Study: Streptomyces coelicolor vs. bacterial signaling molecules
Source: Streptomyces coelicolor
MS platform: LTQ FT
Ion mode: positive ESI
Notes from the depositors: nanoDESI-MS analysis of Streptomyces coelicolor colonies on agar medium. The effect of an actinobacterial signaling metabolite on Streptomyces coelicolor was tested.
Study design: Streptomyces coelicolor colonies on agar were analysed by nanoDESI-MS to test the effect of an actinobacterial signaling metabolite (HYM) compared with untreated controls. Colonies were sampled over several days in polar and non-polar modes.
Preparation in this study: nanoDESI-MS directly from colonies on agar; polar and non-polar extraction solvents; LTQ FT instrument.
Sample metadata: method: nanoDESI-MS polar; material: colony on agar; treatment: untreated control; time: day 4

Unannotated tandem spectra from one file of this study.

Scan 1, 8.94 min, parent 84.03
71.90 999
80.77 414
62.91 228
71.23 90
72.50 60
81.41 23

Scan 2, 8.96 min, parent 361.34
245.03 999
324.91 861
343.09 598
351.15 317
213.89 256
325.97 222
342.15 214
246.12 202
300.88 179
344.11 168
201.04 155
319.18 144
218.16 133
351.91 128

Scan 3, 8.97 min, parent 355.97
337.06 999
338.09 615
311.14 387
327.18 202
312.20 186
339.21 185
310.18 165
292.16 149
147.04 132
298.08 127
285.06 123
295.01 122
345.99 114
299.06 108

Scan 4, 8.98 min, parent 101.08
82.85 999
89.41 533
83.95 119
91.47 90
54.75 86
71.91 86
57.85 85
58.97 72
81.86 72
72.95 70
69.04 47
96.28 46
80.28 39
56.01 35

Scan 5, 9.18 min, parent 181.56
164.96 999
160.47 281
135.90 248
164.00 102
118.99 95
153.91 74
162.91 63
169.41 62
153.10 40
167.97 39
136.92 32
155.04 27
140.16 25
172.09 22

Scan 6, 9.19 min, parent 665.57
523.16 999
605.29 839
647.26 801
619.24 521
648.26 286
493.19 239
590.21 234
567.32 219
538.21 217
606.27 187
524.18 187
620.28 163
550.22 157
480.16 153

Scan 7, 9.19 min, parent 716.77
319.20 999
597.34 882
397.25 722
515.37 577
401.20 514
598.34 241
398.23 207
516.36 172
320.20 137
402.19 102
599.36 47
283.09 33
399.17 32
484.17 31

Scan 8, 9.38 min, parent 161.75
151.47 999
59.90 346
152.18 329
117.87 311
130.60 302
102.86 253
132.90 218
143.98 211
143.08 192
134.97 148
129.95 123
139.28 106
142.39 102
144.89 86

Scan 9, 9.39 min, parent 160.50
151.48 999
130.33 418
117.91 337
131.84 321
142.78 231
113.91 198
151.99 165
132.88 137
116.02 126
114.95 107
139.31 100
144.06 98
148.29 63
141.87 61

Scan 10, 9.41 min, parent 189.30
123.91 999
170.96 429
129.94 121
171.95 89
169.88 66
144.04 66
124.95 65
145.95 65
142.89 57
128.94 51
59.86 44
168.35 42
95.90 41
159.90 32

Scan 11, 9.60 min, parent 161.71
151.51 999
59.94 940
102.84 814
142.85 775
143.98 492
132.91 400
129.98 374
117.97 352
114.97 262
84.01 250
135.09 218
101.93 200
152.30 196
130.51 185

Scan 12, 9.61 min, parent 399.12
250.04 999
381.96 963
380.12 493
298.09 439
206.97 399
381.07 386
229.98 99
245.87 99
382.92 95
269.94 90
207.98 84
354.16 58
339.05 50
252.05 45

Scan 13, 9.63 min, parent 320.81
303.14 999
302.22 857
139.91 679
200.06 227
173.96 158
260.12 157
276.12 150
104.86 140
277.08 125
202.01 121
204.10 107
261.10 105
216.10 103
203.06 99

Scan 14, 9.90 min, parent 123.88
114.21 999
80.90 731
94.95 674
111.39 637
105.88 367
81.83 343
73.93 341
112.09 288
104.85 277
113.49 266
107.01 265
120.51 262
56.86 233
79.96 200

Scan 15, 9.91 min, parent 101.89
82.83 999
83.84 153
54.79 102
58.76 65

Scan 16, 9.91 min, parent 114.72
96.87 999
95.90 920
69.85 574
78.81 498
85.84 256
102.29 174
68.83 172
86.93 73
93.50 63
67.84 62
84.01 50
71.90 48
97.96 47
72.90 45

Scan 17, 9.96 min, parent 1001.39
982.85 999
981.91 732
508.60 289
983.83 266
492.68 225
504.56 196
985.02 170
478.49 166
491.54 148
506.62 146
547.45 145
494.55 132
493.59 127
436.35 125

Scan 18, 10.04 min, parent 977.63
958.87 999
959.89 706
961.02 703
957.78 482
394.36 164
508.42 152
495.55 150
522.82 140
486.57 136
506.66 135
493.70 135
494.51 134
455.57 128
536.64 127

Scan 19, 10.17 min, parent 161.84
151.59 999
117.98 457
59.87 409
102.87 382
142.88 353
143.95 270
134.91 253
130.17 204
132.93 202
145.04 176
101.90 163
152.48 158
114.97 131
139.54 130

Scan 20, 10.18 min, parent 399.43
381.96 999
250.04 998
297.99 517
380.15 512
381.11 424
206.98 277
382.98 132
229.93 100
245.96 86
269.90 84
354.13 76
162.95 59
209.10 55
207.97 54

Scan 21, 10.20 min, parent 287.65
270.06 999
269.10 962
271.21 579
277.96 486
227.14 409
278.98 399
245.00 262
189.20 227
228.12 227
241.24 192
175.04 187
243.08 170
216.20 163
242.07 146

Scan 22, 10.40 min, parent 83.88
54.91 999
74.92 373
72.43 309
71.89 275
80.77 228
55.81 227
81.74 206
63.86 76
83.87 45

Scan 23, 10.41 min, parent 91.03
71.81 999
61.83 455
78.85 114
73.06 69
87.97 62
60.73 44
69.75 30

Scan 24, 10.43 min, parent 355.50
337.06 999
336.12 437
273.17 260
338.13 239
309.14 118
239.09 107
208.04 96
285.08 90
312.19 68
345.70 60
290.99 56
250.06 55
298.07 55
292.32 52

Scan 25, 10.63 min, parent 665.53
523.13 999
605.28 899
647.23 850
619.24 491
648.25 308
590.32 296
550.39 292
606.31 271
524.16 257
567.27 254
493.18 217
620.26 205
520.14 182
476.24 182

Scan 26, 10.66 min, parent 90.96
71.84 999
61.27 241
78.86 57
57.80 53
79.37 32

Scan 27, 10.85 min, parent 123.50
81.79 999
113.37 905
94.94 439
114.47 353
69.81 347
80.80 309
99.75 305
111.39 286
113.96 277
110.85 201
82.92 192
104.88 141
110.29 108
74.01 83

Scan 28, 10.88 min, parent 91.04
71.88 999
78.75 414
59.04 259
61.66 257
69.87 208
62.65 78
87.52 70

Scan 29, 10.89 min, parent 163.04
135.95 999
135.02 610
143.53 519
118.06 256
131.92 210
106.97 179
83.92 167
120.90 112
116.97 109
149.14 91
92.92 82
105.00 76
121.96 56
95.04 34

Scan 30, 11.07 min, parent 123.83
81.85 999
111.26 875
94.88 751
113.42 536
114.26 433
81.03 330
69.99 319
104.80 280
99.94 267
105.95 211
106.71 140
112.07 136
82.71 134
120.34 125
